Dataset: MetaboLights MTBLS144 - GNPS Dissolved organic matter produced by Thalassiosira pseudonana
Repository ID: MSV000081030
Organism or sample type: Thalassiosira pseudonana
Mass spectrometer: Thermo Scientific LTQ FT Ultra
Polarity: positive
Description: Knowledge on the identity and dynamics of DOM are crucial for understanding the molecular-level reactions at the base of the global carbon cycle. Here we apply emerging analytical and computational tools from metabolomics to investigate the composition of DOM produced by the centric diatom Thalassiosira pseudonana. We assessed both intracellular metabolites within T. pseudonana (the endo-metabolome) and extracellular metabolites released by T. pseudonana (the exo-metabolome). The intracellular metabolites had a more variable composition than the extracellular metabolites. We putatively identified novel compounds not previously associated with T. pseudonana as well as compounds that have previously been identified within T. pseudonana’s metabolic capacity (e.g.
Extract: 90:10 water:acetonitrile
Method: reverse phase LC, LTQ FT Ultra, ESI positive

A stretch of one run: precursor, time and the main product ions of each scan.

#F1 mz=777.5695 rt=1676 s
[
462.788 | 54
499.074 | 46
599.130 | 46
600.175 | 39
658.154 | 56
658.898 | 37
659.577 | 80
660.141 | 41
661.110 | 64
661.830 | 31
708.229 | 25
709.005 | 26
715.111 | 52
718.725 | 100
719.356 | 30
719.872 | 26
730.763 | 79
732.214 | 27
]

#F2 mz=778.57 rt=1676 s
[
385.323 | 44
435.285 | 39
450.233 | 38
507.348 | 42
521.404 | 52
542.062 | 54
599.197 | 57
632.309 | 47
641.538 | 83
651.726 | 43
659.270 | 67
668.317 | 38
693.232 | 36
720.480 | 100
728.426 | 50
731.568 | 95
732.428 | 68
733.272 | 90
]

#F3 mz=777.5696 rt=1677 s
[
311.089 | 33
572.820 | 22
609.820 | 28
641.028 | 42
641.702 | 46
652.281 | 21
656.965 | 20
658.052 | 44
659.197 | 100
659.787 | 20
691.582 | 45
692.653 | 30
716.319 | 20
717.400 | 46
718.082 | 39
730.639 | 82
731.670 | 33
745.223 | 22
]

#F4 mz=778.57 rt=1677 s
[
510.394 | 41
535.800 | 35
584.763 | 34
599.415 | 34
603.332 | 34
641.421 | 35
656.887 | 43
659.118 | 100
660.907 | 33
662.087 | 28
692.204 | 62
710.973 | 90
717.923 | 41
719.222 | 29
731.928 | 32
733.495 | 59
737.002 | 93
742.547 | 47
]

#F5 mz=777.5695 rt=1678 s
[
403.346 | 24
450.347 | 34
487.082 | 50
589.246 | 23
600.306 | 29
640.964 | 56
658.991 | 20
660.011 | 60
661.159 | 24
717.696 | 76
718.406 | 19
720.268 | 21
722.753 | 21
730.179 | 100
732.838 | 21
736.278 | 26
738.832 | 30
741.365 | 30
]

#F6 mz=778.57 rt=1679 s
[
463.322 | 24
481.078 | 25
491.304 | 23
505.537 | 23
521.245 | 30
541.362 | 39
591.659 | 23
610.478 | 33
645.251 | 23
659.153 | 100
701.752 | 32
707.220 | 23
716.728 | 55
717.318 | 27
718.386 | 37
719.333 | 69
720.393 | 24
732.127 | 46
]

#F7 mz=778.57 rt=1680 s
[
545.755 | 18
649.666 | 17
659.122 | 100
660.108 | 42
660.753 | 22
661.491 | 30
662.890 | 26
691.696 | 15
709.210 | 33
710.157 | 59
715.440 | 23
719.126 | 30
720.014 | 51
731.614 | 17
732.320 | 26
733.323 | 88
737.087 | 20
743.138 | 22
]

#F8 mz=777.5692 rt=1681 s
[
257.245 | 28
340.879 | 26
429.951 | 22
438.285 | 73
515.361 | 23
562.400 | 39
640.997 | 78
649.702 | 29
657.158 | 84
659.018 | 86
660.154 | 31
661.428 | 38
709.098 | 50
710.149 | 42
730.034 | 100
740.138 | 56
740.914 | 25
748.342 | 41
]

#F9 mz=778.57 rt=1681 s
[
504.261 | 30
509.244 | 19
592.928 | 29
606.280 | 18
651.048 | 29
691.248 | 26
709.506 | 25
710.855 | 47
717.810 | 29
718.873 | 52
719.514 | 21
724.956 | 17
731.005 | 16
731.700 | 34
733.365 | 53
737.464 | 100
741.913 | 37
746.462 | 24
]

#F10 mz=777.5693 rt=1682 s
[
562.998 | 47
577.696 | 69
593.325 | 80
602.417 | 76
633.641 | 42
641.898 | 51
657.910 | 65
660.868 | 49
668.380 | 68
677.828 | 54
696.526 | 79
708.068 | 57
708.766 | 60
710.070 | 55
719.163 | 72
730.102 | 46
730.678 | 100
740.589 | 61
]

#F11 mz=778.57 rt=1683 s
[
248.038 | 32
455.898 | 29
469.202 | 24
544.984 | 32
558.395 | 25
592.814 | 41
643.546 | 42
659.917 | 34
660.896 | 46
705.341 | 30
706.240 | 32
709.486 | 33
710.993 | 26
719.684 | 33
731.341 | 100
735.101 | 71
737.115 | 31
742.409 | 29
]

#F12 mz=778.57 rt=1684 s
[
533.356 | 35
641.429 | 26
641.995 | 30
642.961 | 44
657.232 | 39
658.965 | 76
685.612 | 100
709.787 | 66
711.307 | 30
718.118 | 56
719.553 | 29
720.441 | 71
722.249 | 64
724.589 | 32
734.417 | 37
737.391 | 32
741.257 | 32
741.932 | 45
]

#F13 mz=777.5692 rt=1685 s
[
462.211 | 73
487.070 | 51
495.334 | 65
513.104 | 38
591.022 | 67
591.558 | 25
592.729 | 27
601.602 | 39
659.686 | 40
691.363 | 25
695.654 | 31
704.254 | 100
708.725 | 49
709.890 | 36
718.324 | 36
718.839 | 33
724.484 | 25
730.989 | 63
]

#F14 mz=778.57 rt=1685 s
[
465.505 | 35
574.316 | 18
594.531 | 31
601.305 | 22
640.962 | 50
650.870 | 20
653.488 | 17
684.039 | 39
692.570 | 47
709.036 | 17
709.569 | 27
719.407 | 60
731.835 | 49
732.908 | 66
734.258 | 19
737.417 | 100
742.901 | 52
743.597 | 53
]

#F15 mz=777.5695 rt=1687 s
[
323.184 | 36
467.073 | 34
489.702 | 43
496.221 | 64
504.976 | 28
576.537 | 28
646.260 | 32
651.845 | 32
692.217 | 36
692.745 | 29
697.501 | 35
708.844 | 63
719.541 | 100
720.345 | 30
724.570 | 61
731.117 | 36
732.245 | 32
742.177 | 29
]

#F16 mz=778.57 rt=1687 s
[
455.785 | 37
457.432 | 38
489.333 | 63
494.499 | 91
515.325 | 36
556.703 | 68
623.423 | 49
633.234 | 86
641.065 | 34
641.780 | 36
693.738 | 76
694.717 | 63
709.284 | 58
711.065 | 100
720.733 | 96
732.441 | 79
737.297 | 43
745.485 | 54
]

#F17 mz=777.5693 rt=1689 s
[
328.951 | 27
336.031 | 24
357.060 | 74
367.036 | 20
420.754 | 32
425.344 | 66
598.999 | 42
641.686 | 66
660.697 | 23
663.644 | 35
673.874 | 94
709.557 | 100
710.099 | 75
718.353 | 69
731.030 | 96
736.393 | 31
741.015 | 29
741.784 | 87
]

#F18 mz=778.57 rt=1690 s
[
272.806 | 38
417.862 | 39
437.342 | 26
448.434 | 73
471.114 | 30
543.947 | 37
546.090 | 49
565.317 | 100
579.982 | 54
640.972 | 45
711.253 | 32
714.951 | 26
724.217 | 44
731.579 | 71
732.500 | 76
733.654 | 39
741.107 | 28
742.985 | 86
]

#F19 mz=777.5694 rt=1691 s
[
288.156 | 52
407.763 | 100
461.200 | 90
471.671 | 49
565.706 | 71
572.969 | 97
593.717 | 57
639.486 | 51
641.096 | 91
641.689 | 92
646.812 | 63
663.860 | 42
718.538 | 45
720.137 | 73
723.221 | 86
730.608 | 74
731.738 | 50
732.433 | 71
]

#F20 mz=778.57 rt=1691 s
[
401.340 | 37
453.069 | 15
507.247 | 23
564.123 | 35
595.633 | 22
599.343 | 16
646.171 | 18
649.912 | 21
660.956 | 27
684.090 | 23
710.775 | 32
719.168 | 17
720.985 | 26
731.598 | 76
732.341 | 100
733.417 | 34
735.072 | 61
741.724 | 14
]

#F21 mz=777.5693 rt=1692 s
[
248.896 | 45
345.005 | 41
383.344 | 31
384.226 | 29
523.987 | 30
622.302 | 43
640.709 | 44
648.950 | 62
660.534 | 42
661.825 | 80
672.757 | 33
692.268 | 35
692.848 | 72
709.762 | 68
718.027 | 29
719.784 | 38
731.932 | 100
740.158 | 52
]

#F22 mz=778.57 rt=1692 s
[
411.395 | 51
447.834 | 39
478.014 | 60
511.687 | 55
561.564 | 74
564.591 | 57
573.887 | 50
591.271 | 49
642.454 | 79
693.125 | 45
694.260 | 100
695.268 | 63
709.781 | 96
710.327 | 62
710.992 | 64
717.789 | 52
723.576 | 41
741.850 | 77
]

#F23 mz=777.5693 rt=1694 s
[
341.149 | 37
354.952 | 32
385.437 | 48
426.167 | 38
506.045 | 39
563.703 | 63
572.913 | 29
593.196 | 71
631.909 | 39
640.957 | 59
641.912 | 50
649.395 | 45
703.558 | 37
715.243 | 34
717.419 | 30
718.815 | 42
730.583 | 100
740.696 | 34
]

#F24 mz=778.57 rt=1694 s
[
428.398 | 54
444.064 | 31
503.865 | 26
508.425 | 26
514.819 | 35
580.450 | 27
593.093 | 38
641.990 | 42
651.820 | 32
663.147 | 100
680.341 | 44
695.288 | 29
710.206 | 30
717.154 | 49
721.239 | 47
733.432 | 98
741.219 | 35
742.095 | 66
]

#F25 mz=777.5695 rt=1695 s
[
336.229 | 53
464.057 | 46
529.452 | 38
550.382 | 53
640.433 | 54
650.663 | 38
659.118 | 41
659.725 | 58
678.499 | 61
683.832 | 54
692.904 | 45
710.069 | 90
729.935 | 100
731.491 | 41
739.545 | 46
740.246 | 44
740.912 | 48
742.387 | 40
]

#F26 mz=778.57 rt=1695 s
[
403.981 | 51
456.144 | 47
468.914 | 33
517.560 | 40
521.436 | 51
545.207 | 34
591.411 | 41
606.911 | 76
621.656 | 37
663.446 | 68
710.667 | 67
721.201 | 38
723.859 | 75
731.021 | 100
733.263 | 69
735.764 | 51
737.480 | 92
741.445 | 34
]

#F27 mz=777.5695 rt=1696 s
[
371.671 | 24
404.946 | 63
513.197 | 41
521.920 | 42
541.282 | 29
573.062 | 33
581.417 | 30
588.560 | 36
634.845 | 49
639.763 | 52
661.687 | 31
664.145 | 26
692.869 | 100
708.594 | 48
713.581 | 39
724.566 | 98
730.576 | 51
735.275 | 46
]

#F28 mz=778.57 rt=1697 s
[
386.674 | 58
477.219 | 37
516.742 | 57
556.887 | 28
599.170 | 29
611.626 | 38
641.933 | 40
651.505 | 43
659.581 | 50
661.538 | 25
662.649 | 57
663.188 | 100
692.496 | 31
711.259 | 43
720.631 | 29
721.320 | 30
731.733 | 95
732.385 | 33
]

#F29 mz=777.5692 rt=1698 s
[
446.332 | 40
514.980 | 31
552.476 | 41
617.435 | 49
630.583 | 48
640.794 | 48
658.938 | 49
661.574 | 100
679.413 | 29
692.542 | 56
716.302 | 49
718.275 | 63
719.984 | 40
720.522 | 88
730.045 | 55
731.460 | 80
736.496 | 27
739.672 | 62
]

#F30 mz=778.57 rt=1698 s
[
438.471 | 30
458.070 | 26
464.440 | 41
565.197 | 18
567.429 | 27
568.582 | 22
593.913 | 28
603.329 | 18
648.006 | 15
663.141 | 58
674.098 | 19
709.752 | 16
721.980 | 17
731.501 | 32
733.497 | 100
736.532 | 15
737.547 | 98
743.124 | 34
]

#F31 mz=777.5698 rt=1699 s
[
283.173 | 26
343.103 | 29
457.318 | 22
461.063 | 61
506.334 | 29
537.531 | 21
566.650 | 37
636.495 | 19
641.445 | 100
657.245 | 28
659.756 | 21
660.959 | 75
709.902 | 21
717.001 | 29
718.246 | 23
719.091 | 29
724.449 | 21
730.364 | 43
]

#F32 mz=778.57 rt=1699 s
[
397.968 | 23
401.223 | 12
411.455 | 14
505.373 | 13
590.324 | 25
592.316 | 17
663.006 | 100
705.487 | 32
710.406 | 46
712.992 | 17
719.370 | 22
721.181 | 20
722.479 | 15
730.927 | 18
731.491 | 35
737.526 | 34
741.080 | 12
741.828 | 22
]

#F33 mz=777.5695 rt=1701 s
[
219.171 | 34
391.226 | 36
406.078 | 45
475.678 | 34
523.038 | 35
550.205 | 38
593.563 | 76
603.925 | 34
630.233 | 88
652.130 | 57
656.064 | 56
695.310 | 52
708.578 | 85
709.377 | 74
710.312 | 36
721.066 | 100
721.650 | 42
731.667 | 41
]

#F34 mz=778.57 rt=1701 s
[
479.308 | 17
643.096 | 25
659.228 | 18
661.838 | 25
663.137 | 100
693.485 | 17
708.863 | 22
709.732 | 30
710.835 | 40
719.730 | 48
720.312 | 21
721.353 | 19
732.016 | 62
732.613 | 17
733.132 | 72
733.720 | 19
741.163 | 21
751.280 | 16
]

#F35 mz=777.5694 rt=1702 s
[
492.911 | 44
541.966 | 52
542.482 | 49
572.731 | 58
593.588 | 41
635.010 | 42
645.764 | 54
657.863 | 32
667.620 | 38
672.419 | 33
700.151 | 32
708.824 | 59
718.985 | 52
719.739 | 41
730.417 | 100
731.091 | 97
731.749 | 56
740.214 | 63
]

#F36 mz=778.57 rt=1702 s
[
395.281 | 13
462.919 | 23
538.900 | 21
584.758 | 21
592.067 | 17
621.653 | 29
653.115 | 29
663.241 | 100
672.347 | 16
692.817 | 15
696.468 | 14
702.741 | 15
709.139 | 20
719.748 | 15
731.165 | 24
731.712 | 28
733.418 | 31
740.845 | 17
]

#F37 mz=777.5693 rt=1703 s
[
334.984 | 23
514.999 | 30
569.279 | 20
591.122 | 40
591.941 | 69
637.139 | 19
641.635 | 39
648.915 | 30
692.083 | 27
692.974 | 19
705.892 | 19
708.443 | 37
710.402 | 33
717.450 | 33
719.762 | 100
722.898 | 42
723.554 | 23
747.608 | 48
]

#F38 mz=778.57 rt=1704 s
[
449.410 | 29
486.321 | 21
574.615 | 45
642.649 | 31
652.972 | 21
658.507 | 32
661.946 | 62
663.259 | 74
677.442 | 17
692.540 | 17
696.285 | 57
719.474 | 41
720.562 | 45
736.306 | 27
737.473 | 100
739.594 | 30
740.861 | 23
743.096 | 24
]

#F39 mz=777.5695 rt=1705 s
[
316.970 | 25
341.159 | 29
354.227 | 30
386.751 | 33
393.257 | 27
415.237 | 27
591.353 | 35
660.388 | 23
660.981 | 46
661.929 | 31
671.504 | 26
676.164 | 48
692.573 | 37
693.223 | 59
719.423 | 33
730.481 | 100
739.907 | 33
740.507 | 30
]

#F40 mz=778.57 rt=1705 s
[
463.459 | 39
472.093 | 26
527.238 | 33
552.258 | 42
622.896 | 20
639.558 | 39
645.369 | 31
661.656 | 56
663.383 | 53
692.793 | 46
701.931 | 21
719.699 | 40
722.510 | 26
731.240 | 27
732.634 | 47
733.480 | 100
737.008 | 31
741.455 | 46
]

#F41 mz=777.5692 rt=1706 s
[
444.765 | 36
483.124 | 25
504.252 | 38
535.903 | 34
541.413 | 36
573.663 | 58
649.396 | 37
658.622 | 25
668.575 | 29
680.511 | 43
691.851 | 53
692.791 | 94
700.583 | 31
708.361 | 54
713.212 | 25
730.529 | 33
731.753 | 100
742.031 | 27
]

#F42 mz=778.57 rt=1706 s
[
317.093 | 12
391.168 | 15
464.319 | 13
496.145 | 14
577.534 | 11
592.697 | 15
652.371 | 8
659.912 | 9
663.198 | 100
677.282 | 8
693.664 | 21
695.987 | 22
696.511 | 11
698.980 | 10
721.140 | 11
732.845 | 11
736.828 | 12
737.533 | 45
]

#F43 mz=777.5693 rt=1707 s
[
279.081 | 23
429.210 | 45
485.578 | 32
528.930 | 22
535.926 | 21
544.027 | 71
549.320 | 22
593.516 | 25
645.477 | 39
660.980 | 27
692.727 | 38
708.916 | 22
718.894 | 59
719.665 | 20
730.177 | 24
731.334 | 64
732.090 | 100
735.966 | 29
]

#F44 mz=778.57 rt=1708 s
[
432.151 | 24
508.971 | 26
577.005 | 27
624.570 | 28
642.569 | 38
659.494 | 40
661.894 | 23
662.909 | 83
663.432 | 100
704.725 | 37
707.297 | 42
709.891 | 77
711.139 | 58
720.206 | 27
722.365 | 27
733.515 | 50
737.036 | 40
742.029 | 30
]

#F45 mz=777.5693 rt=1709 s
[
370.394 | 57
386.289 | 32
462.241 | 42
572.950 | 65
573.615 | 39
583.118 | 24
591.951 | 24
604.028 | 29
610.092 | 52
639.475 | 43
649.986 | 62
650.816 | 66
657.699 | 41
692.894 | 41
703.762 | 33
709.007 | 55
718.601 | 100
740.237 | 67
]

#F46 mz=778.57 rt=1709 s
[
459.281 | 22
576.579 | 22
591.505 | 30
594.119 | 29
658.732 | 24
662.564 | 48
663.210 | 73
680.222 | 31
693.175 | 23
719.198 | 21
720.050 | 33
721.408 | 37
731.297 | 100
736.400 | 34
737.144 | 24
737.652 | 28
750.510 | 21
761.411 | 34
]

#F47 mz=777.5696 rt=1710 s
[
314.933 | 52
495.259 | 71
516.148 | 46
522.327 | 51
532.810 | 49
543.250 | 45
552.414 | 40
588.561 | 58
590.540 | 40
631.648 | 44
633.532 | 41
660.591 | 92
661.777 | 42
692.110 | 100
693.504 | 50
719.224 | 79
730.636 | 73
741.725 | 45
]

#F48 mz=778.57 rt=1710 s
[
420.369 | 17
471.363 | 20
478.287 | 16
494.244 | 35
501.484 | 24
504.106 | 34
505.485 | 27
536.948 | 19
594.165 | 25
662.831 | 23
709.335 | 20
710.061 | 20
717.570 | 15
719.909 | 41
730.798 | 21
733.224 | 15
736.416 | 20
737.213 | 100
]

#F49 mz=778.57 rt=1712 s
[
594.823 | 42
634.819 | 28
639.423 | 26
640.388 | 26
659.975 | 53
673.823 | 25
695.697 | 28
699.488 | 33
709.432 | 26
710.266 | 51
714.447 | 31
717.744 | 34
719.077 | 82
731.282 | 77
731.830 | 37
733.375 | 75
737.625 | 100
741.883 | 41
]

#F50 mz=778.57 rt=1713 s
[
552.476 | 40
574.335 | 37
615.072 | 44
653.166 | 43
659.218 | 42
661.695 | 83
690.005 | 35
693.060 | 48
696.140 | 43
697.088 | 54
710.397 | 37
719.745 | 100
720.552 | 92
724.555 | 67
731.998 | 61
733.417 | 58
737.716 | 40
741.363 | 35
]

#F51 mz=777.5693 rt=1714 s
[
282.056 | 100
355.075 | 23
392.731 | 43
485.146 | 32
588.682 | 31
609.318 | 29
649.934 | 36
651.167 | 72
659.006 | 25
660.105 | 44
661.175 | 24
708.632 | 74
711.657 | 30
718.865 | 58
723.085 | 31
730.452 | 49
731.038 | 30
740.734 | 28
]

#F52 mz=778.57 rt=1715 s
[
550.422 | 23
551.149 | 22
574.997 | 50
577.881 | 65
583.759 | 29
636.110 | 26
640.660 | 25
641.857 | 28
660.956 | 23
687.727 | 24
701.416 | 47
704.473 | 23
719.442 | 64
724.528 | 30
730.922 | 28
732.074 | 45
733.901 | 22
737.262 | 100
]

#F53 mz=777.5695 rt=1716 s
[
335.304 | 41
437.069 | 60
520.131 | 92
539.250 | 37
579.015 | 39
584.849 | 66
640.894 | 54
650.367 | 38
651.893 | 53
660.798 | 56
708.931 | 100
717.327 | 68
718.419 | 45
719.636 | 91
730.786 | 54
735.675 | 41
740.763 | 77
741.548 | 74
]

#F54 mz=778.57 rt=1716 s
[
281.902 | 46
311.217 | 37
339.229 | 37
373.683 | 33
457.321 | 40
574.899 | 42
641.314 | 37
661.095 | 35
680.402 | 34
694.014 | 81
707.800 | 49
710.448 | 79
718.231 | 37
720.569 | 41
725.435 | 52
731.716 | 34
732.577 | 37
733.465 | 100
]

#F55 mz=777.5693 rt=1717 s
[
590.393 | 41
610.270 | 51
613.743 | 38
634.850 | 72
639.710 | 66
640.492 | 74
642.508 | 43
644.979 | 46
649.085 | 61
660.823 | 100
690.892 | 89
708.668 | 76
716.590 | 59
717.666 | 52
723.985 | 54
732.326 | 63
740.405 | 76
741.454 | 62
]

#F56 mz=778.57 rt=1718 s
[
302.160 | 47
591.898 | 31
595.483 | 33
602.860 | 67
641.544 | 57
649.519 | 95
650.825 | 32
651.489 | 32
659.363 | 52
662.875 | 80
663.518 | 73
709.253 | 57
719.818 | 57
721.062 | 69
730.909 | 100
731.892 | 97
732.803 | 42
737.591 | 31
]

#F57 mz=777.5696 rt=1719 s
[
343.152 | 28
368.792 | 21
428.956 | 43
463.165 | 39
469.361 | 17
559.530 | 19
582.479 | 20
588.989 | 33
593.723 | 47
646.379 | 19
650.073 | 24
659.839 | 24
660.806 | 77
670.903 | 31
691.117 | 22
709.125 | 21
730.722 | 100
733.835 | 21
]

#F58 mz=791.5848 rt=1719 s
[
519.540 | 27
556.660 | 26
574.949 | 44
622.616 | 25
654.674 | 34
663.367 | 15
664.046 | 30
665.094 | 24
672.450 | 55
675.244 | 19
705.030 | 15
706.453 | 35
722.714 | 35
732.201 | 18
733.507 | 100
735.538 | 16
745.894 | 18
762.863 | 33
]

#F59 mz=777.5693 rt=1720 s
[
357.201 | 30
397.281 | 25
399.348 | 69
400.239 | 23
424.295 | 86
467.483 | 36
639.422 | 37
640.657 | 100
660.621 | 36
661.846 | 54
708.998 | 60
717.282 | 67
718.558 | 42
719.273 | 46
722.427 | 49
724.061 | 29
730.952 | 28
731.597 | 35
]

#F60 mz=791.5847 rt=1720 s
[
319.154 | 45
343.183 | 45
469.351 | 39
499.483 | 56
519.489 | 75
545.446 | 48
586.799 | 71
596.995 | 52
655.016 | 69
663.196 | 100
664.608 | 70
673.419 | 39
674.501 | 49
675.988 | 39
676.620 | 44
722.571 | 76
733.789 | 41
746.150 | 75
]

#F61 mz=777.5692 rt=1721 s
[
284.258 | 27
299.245 | 33
372.248 | 40
399.183 | 72
400.182 | 30
445.302 | 23
504.088 | 67
534.056 | 56
559.612 | 37
632.597 | 24
639.293 | 33
682.629 | 35
692.585 | 51
718.522 | 70
719.563 | 69
720.309 | 100
730.644 | 70
741.060 | 33
]

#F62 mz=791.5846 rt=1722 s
[
401.326 | 27
475.156 | 33
491.879 | 22
537.779 | 23
595.702 | 21
602.696 | 32
605.371 | 25
664.372 | 100
672.457 | 43
700.866 | 22
712.489 | 28
722.939 | 30
732.407 | 22
733.094 | 37
751.245 | 26
752.538 | 24
753.295 | 23
757.172 | 23
]

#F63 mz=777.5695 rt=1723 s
[
282.149 | 18
371.204 | 22
393.352 | 31
464.708 | 19
474.818 | 30
529.495 | 24
541.603 | 59
550.600 | 48
594.657 | 60
608.420 | 19
630.325 | 21
649.957 | 18
650.597 | 19
697.090 | 39
709.156 | 51
718.542 | 37
719.199 | 100
722.407 | 17
]

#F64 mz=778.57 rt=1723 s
[
399.324 | 91
401.180 | 29
445.490 | 25
448.055 | 31
611.352 | 40
641.836 | 38
661.991 | 30
663.315 | 27
708.642 | 29
717.761 | 52
718.419 | 73
719.183 | 34
721.527 | 42
722.291 | 85
731.480 | 45
732.583 | 93
733.495 | 96
737.248 | 100
]

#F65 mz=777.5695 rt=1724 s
[
365.182 | 11
396.864 | 13
536.228 | 11
594.137 | 12
650.637 | 19
661.844 | 9
668.383 | 11
673.458 | 16
706.148 | 21
708.999 | 15
710.111 | 17
717.536 | 12
719.203 | 100
722.238 | 15
724.438 | 14
729.576 | 23
731.352 | 11
735.312 | 16
]

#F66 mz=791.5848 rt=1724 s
[
472.445 | 40
527.317 | 48
532.800 | 64
545.519 | 41
603.664 | 42
605.252 | 84
624.457 | 62
648.392 | 37
651.515 | 46
664.404 | 63
721.228 | 45
722.705 | 78
723.611 | 37
732.498 | 52
733.628 | 56
744.592 | 100
745.833 | 69
754.206 | 76
]

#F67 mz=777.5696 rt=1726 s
[
456.114 | 31
458.477 | 59
469.098 | 44
485.505 | 33
493.395 | 50
564.864 | 36
577.120 | 40
590.081 | 38
594.952 | 33
634.935 | 36
659.888 | 100
660.945 | 70
661.450 | 30
707.285 | 32
708.488 | 66
728.030 | 38
730.773 | 88
742.166 | 37
]

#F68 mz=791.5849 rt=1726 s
[
302.757 | 37
357.328 | 42
417.470 | 68
546.590 | 30
605.153 | 76
606.570 | 66
624.443 | 26
655.318 | 65
660.894 | 31
664.255 | 53
665.560 | 35
673.440 | 79
678.008 | 26
717.846 | 29
723.713 | 100
734.225 | 77
744.752 | 69
755.983 | 28
]

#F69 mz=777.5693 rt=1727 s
[
281.073 | 54
326.237 | 41
540.431 | 56
639.348 | 43
644.095 | 86
657.343 | 41
661.844 | 39
679.511 | 41
693.163 | 100
707.721 | 62
708.686 | 59
713.549 | 57
720.100 | 38
724.165 | 78
735.562 | 54
738.151 | 52
741.073 | 42
741.662 | 54
]

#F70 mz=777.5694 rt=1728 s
[
355.164 | 43
474.271 | 38
519.627 | 50
522.566 | 40
592.933 | 47
604.251 | 44
640.898 | 41
659.688 | 100
660.365 | 74
662.577 | 66
692.771 | 78
706.508 | 39
717.330 | 60
718.312 | 56
719.290 | 47
739.067 | 55
741.123 | 77
741.817 | 47
]

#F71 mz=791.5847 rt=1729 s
[
376.811 | 32
386.316 | 41
443.215 | 66
540.306 | 29
643.118 | 28
654.541 | 40
674.403 | 53
675.146 | 23
675.696 | 52
682.505 | 22
706.759 | 100
722.475 | 62
724.728 | 58
733.446 | 71
735.472 | 48
744.381 | 87
755.482 | 23
756.321 | 25
]

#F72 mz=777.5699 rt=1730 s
[
341.200 | 38
355.167 | 30
443.413 | 29
444.291 | 27
505.676 | 27
594.680 | 36
599.396 | 25
607.720 | 30
647.446 | 56
658.261 | 26
658.844 | 24
659.580 | 95
701.299 | 58
708.950 | 53
717.210 | 74
723.399 | 56
731.059 | 54
740.657 | 100
]

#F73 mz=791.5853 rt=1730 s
[
330.167 | 30
355.070 | 50
385.201 | 36
420.173 | 33
488.174 | 40
489.515 | 43
501.253 | 37
519.473 | 99
587.833 | 32
619.499 | 34
651.036 | 32
663.945 | 30
674.128 | 66
689.558 | 56
706.492 | 100
719.935 | 58
723.169 | 78
732.568 | 69
]

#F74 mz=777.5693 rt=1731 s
[
503.940 | 36
514.728 | 34
521.644 | 34
545.195 | 39
640.104 | 41
642.044 | 67
646.532 | 37
652.352 | 44
660.046 | 41
691.412 | 45
692.474 | 33
702.065 | 53
719.807 | 63
722.494 | 48
730.418 | 33
740.965 | 100
741.565 | 47
744.139 | 40
]
